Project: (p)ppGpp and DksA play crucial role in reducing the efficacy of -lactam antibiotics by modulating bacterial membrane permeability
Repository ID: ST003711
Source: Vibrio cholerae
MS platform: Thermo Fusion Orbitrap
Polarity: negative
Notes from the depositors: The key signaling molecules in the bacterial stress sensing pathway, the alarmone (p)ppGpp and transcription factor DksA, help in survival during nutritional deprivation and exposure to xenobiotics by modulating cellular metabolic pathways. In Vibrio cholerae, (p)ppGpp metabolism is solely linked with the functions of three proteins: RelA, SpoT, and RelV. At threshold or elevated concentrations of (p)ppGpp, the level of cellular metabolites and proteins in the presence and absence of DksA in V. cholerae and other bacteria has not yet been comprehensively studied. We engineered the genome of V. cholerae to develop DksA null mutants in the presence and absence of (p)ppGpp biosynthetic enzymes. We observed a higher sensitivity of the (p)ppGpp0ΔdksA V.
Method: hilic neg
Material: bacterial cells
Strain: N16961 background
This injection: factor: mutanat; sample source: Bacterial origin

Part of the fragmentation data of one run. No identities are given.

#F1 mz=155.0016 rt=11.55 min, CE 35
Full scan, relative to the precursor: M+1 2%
mz_array: [59.0135, 76.9696]
intensity_array: [100, 2]

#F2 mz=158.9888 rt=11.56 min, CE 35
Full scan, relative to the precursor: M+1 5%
mz_array: [59.0135, 59.9488, 60.0168, 60.9927, 61.0176]
intensity_array: [100, 2, 3, 2, 7]

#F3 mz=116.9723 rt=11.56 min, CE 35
mz_array: [51.9109, 59.0133, 71.9699, 73.0291, 75.0082]
intensity_array: [32, 100, 30, 34, 32]

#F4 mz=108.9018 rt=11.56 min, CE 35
mz_array: [50.6920, 51.2621, 51.2750, 57.6915, 60.4527, 61.9514, 65.7525, 67.0296, 74.8282, 95.3044]
intensity_array: [92, 82, 78, 75, 79, 97, 74, 97, 84, 100]

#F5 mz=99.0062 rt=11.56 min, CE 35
mz_array: [59.0135, 59.7269, 60.9926, 67.8311]
intensity_array: [54, 20, 100, 23]

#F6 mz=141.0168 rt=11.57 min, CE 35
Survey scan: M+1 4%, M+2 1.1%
mz_array: [59.0135]
intensity_array: [100]

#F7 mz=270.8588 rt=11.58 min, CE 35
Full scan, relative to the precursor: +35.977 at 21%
mz_array: [59.0135, 82.0551, 204.2410, 244.1978, 269.1218]
intensity_array: [100, 78, 63, 70, 74]

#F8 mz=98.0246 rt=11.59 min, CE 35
mz_array: [52.4778, 52.6599, 55.6137, 59.5886, 69.7265, 85.3344]
intensity_array: [91, 91, 87, 100, 77, 81]

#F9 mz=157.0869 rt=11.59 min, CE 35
mz_array: [59.0135]
intensity_array: [100]

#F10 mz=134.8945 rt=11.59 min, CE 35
mz_array: [59.0134, 84.0647, 99.9255, 134.8941]
intensity_array: [60, 28, 29, 100]

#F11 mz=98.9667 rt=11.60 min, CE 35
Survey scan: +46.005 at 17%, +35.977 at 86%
mz_array: [59.0135, 60.9928, 87.0143, 90.9802]
intensity_array: [43, 100, 16, 16]

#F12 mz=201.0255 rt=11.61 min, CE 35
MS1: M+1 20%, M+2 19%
mz_array: [59.0136, 62.6755, 92.7893, 101.4354, 101.5089, 143.7460]
intensity_array: [100, 21, 21, 16, 18, 18]

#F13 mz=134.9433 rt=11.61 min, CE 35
mz_array: [55.9582, 59.0135, 99.9256]
intensity_array: [39, 100, 39]

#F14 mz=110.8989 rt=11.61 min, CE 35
mz_array: [64.8853, 66.0382, 77.9578]
intensity_array: [93, 98, 100]

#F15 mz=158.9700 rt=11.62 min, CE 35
mz_array: [58.0025, 59.0135, 60.0167, 61.0176, 143.1298]
intensity_array: [2, 100, 2, 4, 2]

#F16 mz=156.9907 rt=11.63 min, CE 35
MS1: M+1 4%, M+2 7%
mz_array: [59.0135]
intensity_array: [100]

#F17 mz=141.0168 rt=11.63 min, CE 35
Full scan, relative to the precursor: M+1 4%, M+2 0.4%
mz_array: [59.0135, 78.9184]
intensity_array: [100, 2]

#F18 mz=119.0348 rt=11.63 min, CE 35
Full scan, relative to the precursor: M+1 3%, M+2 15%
mz_array: [59.0135]
intensity_array: [100]

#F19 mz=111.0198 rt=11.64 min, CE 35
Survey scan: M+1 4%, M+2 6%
mz_array: [62.5190, 68.4348, 73.8030, 74.4606, 111.0196]
intensity_array: [32, 35, 44, 31, 100]

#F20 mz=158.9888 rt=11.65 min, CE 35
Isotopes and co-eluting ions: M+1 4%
mz_array: [59.0135, 60.0168, 60.9927, 61.0176]
intensity_array: [100, 4, 2, 6]

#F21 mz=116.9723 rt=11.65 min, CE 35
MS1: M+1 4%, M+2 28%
mz_array: [55.9497, 59.0134, 75.0267, 99.9254, 100.1095]
intensity_array: [25, 100, 26, 34, 30]

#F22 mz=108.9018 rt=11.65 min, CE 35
mz_array: [56.5170, 66.5172, 67.0297, 70.2359, 99.9314]
intensity_array: [97, 84, 96, 100, 83]

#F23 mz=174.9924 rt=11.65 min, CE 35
mz_array: [52.9418, 59.0134, 102.1178, 119.8952, 127.9770, 132.9812, 150.0024, 150.0143]
intensity_array: [27, 100, 32, 29, 28, 37, 32, 35]

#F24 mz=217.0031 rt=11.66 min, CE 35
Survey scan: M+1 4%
mz_array: [54.3526, 56.4186, 59.0135, 62.1860, 71.3718, 83.9461, 94.6427, 103.6596, 174.9919, 177.3825, 183.6558]
intensity_array: [7, 6, 100, 6, 7, 6, 7, 7, 24, 7, 7]

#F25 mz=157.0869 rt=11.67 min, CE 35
mz_array: [59.0135]
intensity_array: [100]

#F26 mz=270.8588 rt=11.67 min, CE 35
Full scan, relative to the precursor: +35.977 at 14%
mz_array: [59.0134, 122.9983, 169.0287, 174.8540, 210.2347]
intensity_array: [100, 80, 76, 83, 74]

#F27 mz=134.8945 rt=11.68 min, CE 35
mz_array: [59.0134, 99.9255, 134.8942]
intensity_array: [69, 50, 100]

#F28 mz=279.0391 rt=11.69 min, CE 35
mz_array: [54.6491, 58.5003, 58.6225, 59.0135, 62.1545, 66.8532, 87.6966, 141.0162, 142.2446, 149.2312, 161.2549, 172.9200, 173.5428]
intensity_array: [19, 18, 17, 100, 25, 19, 22, 21, 20, 18, 19, 23, 38]

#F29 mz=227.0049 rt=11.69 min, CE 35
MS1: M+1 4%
mz_array: [59.0135, 148.9728, 166.9831]
intensity_array: [100, 13, 17]

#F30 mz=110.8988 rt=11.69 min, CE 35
mz_array: [55.7025, 60.4471, 71.5304, 96.4704, 99.7659]
intensity_array: [89, 97, 100, 92, 91]

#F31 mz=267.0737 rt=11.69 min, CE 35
mz_array: [57.8335, 63.4934, 76.5607, 85.9558, 86.8522, 89.1377, 105.8227, 162.2186, 195.7638, 210.6954]
intensity_array: [84, 100, 71, 89, 85, 81, 87, 76, 82, 77]

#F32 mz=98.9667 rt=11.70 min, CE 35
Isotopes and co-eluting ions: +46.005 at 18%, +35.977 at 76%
mz_array: [52.8052, 59.0134, 60.9926, 61.3579, 95.2732]
intensity_array: [24, 48, 100, 23, 25]

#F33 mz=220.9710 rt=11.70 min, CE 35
mz_array: [59.0134, 72.0693, 77.9262, 111.1291, 166.9835, 174.1527]
intensity_array: [100, 26, 28, 32, 46, 30]

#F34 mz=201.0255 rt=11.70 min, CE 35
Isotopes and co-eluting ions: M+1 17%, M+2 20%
mz_array: [58.0111, 58.0419, 59.0135, 68.0539, 100.9834, 103.0001]
intensity_array: [14, 16, 100, 14, 13, 15]

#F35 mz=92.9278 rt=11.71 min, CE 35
mz_array: [51.9541, 55.7126, 59.0134, 65.0140]
intensity_array: [29, 34, 78, 100]

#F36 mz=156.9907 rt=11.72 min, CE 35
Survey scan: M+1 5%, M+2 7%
mz_array: [59.0135]
intensity_array: [100]

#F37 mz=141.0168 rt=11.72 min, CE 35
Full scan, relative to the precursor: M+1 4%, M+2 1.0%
mz_array: [59.0135, 78.9185]
intensity_array: [100, 1]

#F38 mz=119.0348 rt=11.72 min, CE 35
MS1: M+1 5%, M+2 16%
mz_array: [59.0135]
intensity_array: [100]

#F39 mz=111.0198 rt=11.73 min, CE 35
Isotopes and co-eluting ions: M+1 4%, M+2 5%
mz_array: [55.9067, 55.9588, 63.0137, 69.0992, 76.8712, 80.0237, 84.9143, 101.0109, 106.8682, 111.0196]
intensity_array: [29, 32, 34, 32, 32, 41, 39, 35, 35, 100]

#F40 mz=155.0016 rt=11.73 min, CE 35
mz_array: [59.0135, 76.9696]
intensity_array: [100, 2]

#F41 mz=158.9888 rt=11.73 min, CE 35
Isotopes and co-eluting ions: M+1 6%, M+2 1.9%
mz_array: [52.9298, 59.0135, 60.0168, 61.0177, 78.1067, 82.9961, 115.9454]
intensity_array: [2, 100, 3, 4, 2, 2, 2]

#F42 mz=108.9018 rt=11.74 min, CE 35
mz_array: [52.0177, 63.9805, 68.4029, 87.5082, 89.2743, 104.6260]
intensity_array: [94, 100, 87, 83, 86, 98]

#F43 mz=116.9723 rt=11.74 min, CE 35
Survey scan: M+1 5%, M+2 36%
mz_array: [59.0134, 74.2852, 76.1950, 96.9045]
intensity_array: [100, 41, 43, 38]

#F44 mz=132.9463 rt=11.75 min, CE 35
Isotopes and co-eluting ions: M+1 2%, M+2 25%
mz_array: [59.0135, 71.0134, 111.0237, 115.0031]
intensity_array: [100, 40, 19, 32]

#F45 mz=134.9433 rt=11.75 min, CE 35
mz_array: [59.0135, 99.9253]
intensity_array: [100, 68]

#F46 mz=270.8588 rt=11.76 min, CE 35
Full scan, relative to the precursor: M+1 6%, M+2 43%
mz_array: [59.0135, 63.1043, 74.2977, 84.2663, 95.5164, 116.2875, 128.3792, 174.5805, 177.0729, 204.3833]
intensity_array: [97, 79, 82, 81, 74, 80, 93, 80, 100, 79]

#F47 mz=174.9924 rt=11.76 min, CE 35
mz_array: [59.0135, 85.9290, 98.0924, 126.9997, 155.9648]
intensity_array: [100, 17, 17, 22, 23]

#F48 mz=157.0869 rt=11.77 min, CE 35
mz_array: [59.0135]
intensity_array: [100]

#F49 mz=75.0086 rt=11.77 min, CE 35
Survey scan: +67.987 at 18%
mz_array: [51.5913, 57.7812, 64.5549, 75.0082]
intensity_array: [59, 62, 89, 100]

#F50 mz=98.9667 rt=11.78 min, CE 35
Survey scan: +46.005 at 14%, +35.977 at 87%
mz_array: [59.0134, 60.9926, 67.8845, 69.9419]
intensity_array: [38, 100, 20, 20]

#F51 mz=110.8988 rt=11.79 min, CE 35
mz_array: [57.7469, 59.8070, 77.3089, 84.1579]
intensity_array: [100, 99, 98, 86]

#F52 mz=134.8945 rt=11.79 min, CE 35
mz_array: [54.9097, 59.0134, 99.9254, 134.8941]
intensity_array: [33, 70, 69, 100]

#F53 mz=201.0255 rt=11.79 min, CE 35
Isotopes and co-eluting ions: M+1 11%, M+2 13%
mz_array: [52.9855, 59.0135, 81.8787, 95.0336, 99.0294, 100.9711, 104.0453]
intensity_array: [10, 100, 9, 13, 10, 10, 10]

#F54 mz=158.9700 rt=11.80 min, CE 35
mz_array: [59.0135, 60.0166, 60.9927, 61.0176]
intensity_array: [100, 2, 2, 4]

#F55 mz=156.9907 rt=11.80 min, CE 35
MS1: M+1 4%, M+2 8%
mz_array: [59.0135]
intensity_array: [100]

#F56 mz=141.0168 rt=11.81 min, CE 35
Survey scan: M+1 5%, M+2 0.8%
mz_array: [59.0135]
intensity_array: [100]

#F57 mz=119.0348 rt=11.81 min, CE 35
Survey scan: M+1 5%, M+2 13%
mz_array: [59.0135]
intensity_array: [100]

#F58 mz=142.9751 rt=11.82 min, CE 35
mz_array: [52.9861, 59.0135, 60.0167, 61.0178, 73.0006, 80.9163, 122.1178]
intensity_array: [2, 100, 3, 3, 2, 4, 2]

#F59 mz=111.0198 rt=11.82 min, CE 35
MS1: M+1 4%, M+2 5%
mz_array: [53.2130, 55.6142, 64.5367, 69.4505, 76.2231, 76.2257, 76.2908, 88.8157, 111.0194]
intensity_array: [29, 32, 30, 29, 27, 29, 32, 27, 100]

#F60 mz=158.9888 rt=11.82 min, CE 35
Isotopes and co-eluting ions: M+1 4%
mz_array: [52.6073, 52.8315, 55.1773, 59.0135, 60.0167, 61.0178, 66.8745, 71.1896, 91.6594, 97.2307, 104.3419, 145.3585, 153.4927, 157.3601]
intensity_array: [1, 2, 2, 100, 3, 3, 2, 2, 2, 2, 2, 1, 2, 2]

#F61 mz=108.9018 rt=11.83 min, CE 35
mz_array: [57.5116, 58.5026, 70.3415, 70.3491, 73.7367, 82.0882, 97.6399]
intensity_array: [93, 99, 100, 85, 92, 91, 95]

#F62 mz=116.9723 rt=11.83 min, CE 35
mz_array: [51.2696, 52.2928, 59.0134, 59.7820, 60.6038, 61.8975, 72.7164, 99.9255]
intensity_array: [33, 29, 100, 30, 32, 29, 30, 27]

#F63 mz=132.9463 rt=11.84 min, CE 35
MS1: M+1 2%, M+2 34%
mz_array: [59.0135, 71.0133, 82.0758, 93.2722, 115.4925]
intensity_array: [100, 18, 17, 17, 22]

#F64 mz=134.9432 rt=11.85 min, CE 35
mz_array: [59.0133, 59.0188, 94.1182, 99.9254, 122.8364]
intensity_array: [80, 55, 61, 100, 63]

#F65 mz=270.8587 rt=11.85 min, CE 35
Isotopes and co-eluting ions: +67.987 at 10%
mz_array: [50.1531, 51.2350, 59.0134, 62.1902, 63.2946, 78.7400, 80.1660, 95.3418, 107.5691, 112.4603, 118.6659, 125.4696, 182.4060]
intensity_array: [62, 66, 100, 53, 60, 56, 58, 55, 54, 67, 59, 60, 58]

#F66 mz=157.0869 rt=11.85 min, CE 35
mz_array: [59.0135]
intensity_array: [100]

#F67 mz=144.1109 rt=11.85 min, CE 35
mz_array: [51.3047, 54.6121, 54.7775, 58.7105, 61.9879, 66.3728, 79.6313, 93.7308, 98.0157, 106.1417, 108.4530, 111.7271, 112.4627, 137.3873]
intensity_array: [50, 44, 42, 44, 100, 47, 46, 47, 44, 44, 41, 44, 44, 50]

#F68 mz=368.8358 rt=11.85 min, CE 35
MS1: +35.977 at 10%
mz_array: [57.0124, 59.0134, 83.8776, 132.9460, 154.0155, 159.1893, 275.2173, 295.8419, 361.2539]
intensity_array: [70, 100, 69, 98, 76, 76, 80, 77, 76]

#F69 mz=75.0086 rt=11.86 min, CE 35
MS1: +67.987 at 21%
mz_array: [55.2133, 56.6810, 56.9908, 58.2501, 69.2699, 69.6023, 72.9372, 75.0084]
intensity_array: [57, 58, 68, 62, 62, 76, 65, 100]

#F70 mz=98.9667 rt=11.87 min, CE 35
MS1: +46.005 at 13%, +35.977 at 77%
mz_array: [50.9151, 55.6567, 59.0134, 60.9926, 63.4225, 79.3878, 83.5931]
intensity_array: [30, 23, 59, 100, 27, 27, 26]

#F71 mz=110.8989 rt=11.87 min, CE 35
mz_array: [52.4267, 63.7634, 73.7441, 75.6883, 75.8729, 79.7871, 82.5710]
intensity_array: [91, 93, 88, 92, 100, 100, 91]

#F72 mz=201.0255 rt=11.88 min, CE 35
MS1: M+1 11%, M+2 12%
mz_array: [59.0135, 62.9061, 87.0906, 152.1395]
intensity_array: [100, 13, 11, 12]

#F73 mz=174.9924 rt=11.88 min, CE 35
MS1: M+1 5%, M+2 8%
mz_array: [51.2599, 56.7737, 58.9262, 59.0135, 75.7640, 101.9318, 137.4194, 152.4642]
intensity_array: [20, 17, 18, 100, 15, 17, 16, 18]

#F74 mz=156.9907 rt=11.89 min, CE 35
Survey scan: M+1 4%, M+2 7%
mz_array: [59.0135]
intensity_array: [100]

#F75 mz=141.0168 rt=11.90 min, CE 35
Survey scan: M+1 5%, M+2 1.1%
mz_array: [59.0135, 78.9184]
intensity_array: [100, 1]

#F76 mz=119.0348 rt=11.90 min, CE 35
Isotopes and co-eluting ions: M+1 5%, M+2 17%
mz_array: [59.0135]
intensity_array: [100]

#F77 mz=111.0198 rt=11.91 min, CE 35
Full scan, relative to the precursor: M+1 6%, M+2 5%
mz_array: [52.1622, 52.6229, 52.6556, 55.2314, 56.5147, 69.4685, 70.7633, 72.9994, 75.1424, 80.6462, 92.3392, 111.0193]
intensity_array: [36, 39, 38, 46, 37, 37, 41, 42, 41, 36, 42, 100]

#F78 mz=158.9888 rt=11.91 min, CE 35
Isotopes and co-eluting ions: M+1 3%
mz_array: [59.0135, 60.0168, 60.9926, 61.0176, 126.9989]
intensity_array: [100, 2, 2, 6, 2]

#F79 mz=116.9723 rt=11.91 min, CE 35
mz_array: [55.1968, 56.3339, 58.0058, 59.0133, 62.2399, 69.3846, 72.2998, 87.6273, 95.7503, 100.7757, 105.2654]
intensity_array: [35, 30, 36, 100, 40, 33, 33, 33, 34, 34, 38]

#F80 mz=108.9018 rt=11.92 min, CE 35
mz_array: [60.7460, 65.1309, 72.9563, 77.6948]
intensity_array: [92, 100, 99, 95]

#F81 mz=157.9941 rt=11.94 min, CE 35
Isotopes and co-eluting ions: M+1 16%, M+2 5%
mz_array: [59.0135, 60.0168, 60.5545, 67.7859, 78.5802, 86.5235, 87.3453, 87.3946, 92.3454, 106.5152]
intensity_array: [100, 25, 2, 2, 2, 2, 2, 2, 2, 1]

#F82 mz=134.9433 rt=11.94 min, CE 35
mz_array: [59.0133, 99.9249, 101.1382]
intensity_array: [100, 85, 74]

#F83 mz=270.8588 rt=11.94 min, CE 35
mz_array: [50.7867, 51.2422, 59.0134, 60.6112, 61.2719, 64.6964, 74.7215, 96.9692, 143.2326, 152.6334, 153.4096, 169.5529, 227.3251, 268.5045]
intensity_array: [77, 69, 100, 66, 63, 66, 68, 91, 66, 66, 64, 66, 75, 67]

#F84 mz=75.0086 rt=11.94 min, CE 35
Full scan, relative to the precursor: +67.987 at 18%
mz_array: [52.1978, 52.7605, 52.7879, 56.4770, 62.5478, 70.7692, 75.0083]
intensity_array: [48, 50, 59, 56, 53, 48, 100]

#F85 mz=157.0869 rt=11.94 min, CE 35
mz_array: [59.0135]
intensity_array: [100]

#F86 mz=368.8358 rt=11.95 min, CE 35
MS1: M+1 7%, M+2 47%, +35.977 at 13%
mz_array: [70.0215, 80.9490, 121.1398, 132.9461, 314.0962]
intensity_array: [76, 77, 82, 100, 83]

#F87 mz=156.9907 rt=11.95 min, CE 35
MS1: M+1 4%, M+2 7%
mz_array: [59.0135]
intensity_array: [100]

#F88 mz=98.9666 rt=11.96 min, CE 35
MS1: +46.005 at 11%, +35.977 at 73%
mz_array: [59.0135, 60.9926, 65.8597, 75.5095, 91.0683]
intensity_array: [88, 100, 29, 32, 29]

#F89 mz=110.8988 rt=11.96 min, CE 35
mz_array: [57.2632, 63.0615, 68.8402, 69.1518, 89.5896, 97.7191]
intensity_array: [71, 77, 75, 100, 75, 65]

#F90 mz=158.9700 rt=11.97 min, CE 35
mz_array: [59.0135, 60.0168, 60.9926, 61.0176, 112.9622, 113.9899]
intensity_array: [100, 5, 2, 6, 2, 2]

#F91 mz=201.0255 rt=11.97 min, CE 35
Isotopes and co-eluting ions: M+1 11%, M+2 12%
mz_array: [59.0135, 102.1170, 121.0235, 125.8618, 177.1959]
intensity_array: [100, 13, 13, 12, 14]
